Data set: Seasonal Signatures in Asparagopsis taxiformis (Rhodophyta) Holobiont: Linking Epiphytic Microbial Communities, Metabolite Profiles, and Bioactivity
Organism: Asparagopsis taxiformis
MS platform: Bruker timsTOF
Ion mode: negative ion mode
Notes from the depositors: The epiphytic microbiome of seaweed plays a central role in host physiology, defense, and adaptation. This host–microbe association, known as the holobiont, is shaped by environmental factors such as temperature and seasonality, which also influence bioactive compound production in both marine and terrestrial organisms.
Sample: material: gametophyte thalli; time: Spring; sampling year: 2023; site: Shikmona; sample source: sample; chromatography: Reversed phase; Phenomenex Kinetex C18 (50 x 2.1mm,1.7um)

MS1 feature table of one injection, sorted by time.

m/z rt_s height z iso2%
170.8450 31 4.6e5 - -
174.8409 31 4.4e5 - -
216.8330 31 3.3e5 - -
218.8311 31 3.1e5 - -
214.8350 31 1.7e5 - -
220.8292 31 1.4e5 - -
264.8199 31 6.4e4 - -
262.8215 31 6.3e4 - -
228.8133 31 4.6e4 - -
230.8112 31 4.6e4 - -
282.9112 31 4.4e4 - -
507.1934 31 4.3e4 1 -
160.9642 31 4.0e4 - -
128.8931 31 3.7e4 - -
190.9754 31 2.9e4 - -
243.0989 31 2.9e4 1 -
236.9228 31 2.9e4 - -
234.9249 31 2.8e4 - -
417.0196 31 2.3e4 - -
415.0216 31 2.2e4 - -
121.0295 31 2.0e4 - -
318.7413 31 1.8e4 - -
320.7393 31 1.6e4 - -
184.8638 31 1.5e4 - -
468.9359 31 1.5e4 - -
162.9618 31 1.3e4 - -
565.1481 31 1.2e4 - -
192.9728 31 1.0e4 - -
274.7915 31 1.0e4 - -
124.0073 31 9.3e3 - -
204.9126 31 8.8e3 - -
130.8901 31 8.8e3 - -
169.0176 31 8.4e3 - -
609.0972 31 7.9e3 - -
611.0951 31 7.7e3 - -
581.0931 31 7.6e3 - -
589.1942 31 7.3e3 - -
587.1203 31 6.7e3 - -
112.9856 31 6.4e3 - -
129.0558 31 5.9e3 - -
156.9288 31 5.7e3 - -
520.9934 31 5.0e3 - -
567.1456 31 4.8e3 - -
669.0512 31 4.5e3 - -
148.9043 31 4.4e3 - -
146.9064 31 4.3e3 - -
557.0495 31 3.9e3 - -
551.0342 31 3.8e3 - -
497.0079 31 3.5e3 - -
447.0349 31 3.5e3 - -
663.0959 31 3.4e3 - -
260.9815 31 3.4e3 - -
146.9734 31 3.4e3 - -
417.0873 33 3.3e4 1 17
176.9811 33 2.9e4 1 45
311.0513 33 2.3e4 - -
311.0406 33 2.3e4 1 45
297.1192 33 1.9e4 - -
355.0003 33 1.6e4 - -
356.9981 33 1.6e4 - -
499.0905 33 1.5e4 1 -
198.8839 33 1.4e4 - -
214.8613 33 1.2e4 - -
220.9307 33 1.2e4 - -
152.9368 33 1.1e4 - -
393.0435 33 9.8e3 - -
196.8864 33 9.3e3 - -
414.9474 33 9.1e3 - -
313.0472 33 8.3e3 - -
212.8638 33 8.2e3 - -
274.9620 33 8.2e3 - -
436.9927 33 8.1e3 - -
299.0988 33 8.0e3 - -
438.9902 33 7.9e3 - -
206.9820 33 7.9e3 - -
475.0462 33 7.7e3 - -
477.0971 33 7.5e3 1 38
412.9495 33 7.1e3 - -
134.0472 33 6.9e3 - -
529.1632 33 6.0e3 - -
242.8338 33 5.9e3 - -
395.0408 33 5.4e3 - -
365.0323 33 5.4e3 - -
170.9785 33 5.2e3 - -
200.8819 33 5.0e3 - -
496.9509 33 4.8e3 - -
318.9113 33 4.5e3 - -
369.0006 33 4.5e3 - -
657.0785 33 4.0e3 - -
518.9969 33 3.9e3 - -
477.0441 33 3.7e3 - -
458.9006 33 3.5e3 - -
304.9316 33 3.4e3 - -
559.0977 33 3.3e3 - -
335.0842 34 5.6e4 1 19
192.9586 34 3.6e4 - -
299.0064 34 2.7e4 1 -
283.0289 34 2.3e4 1 15
238.9062 34 1.8e4 - -
236.9083 34 1.7e4 - -
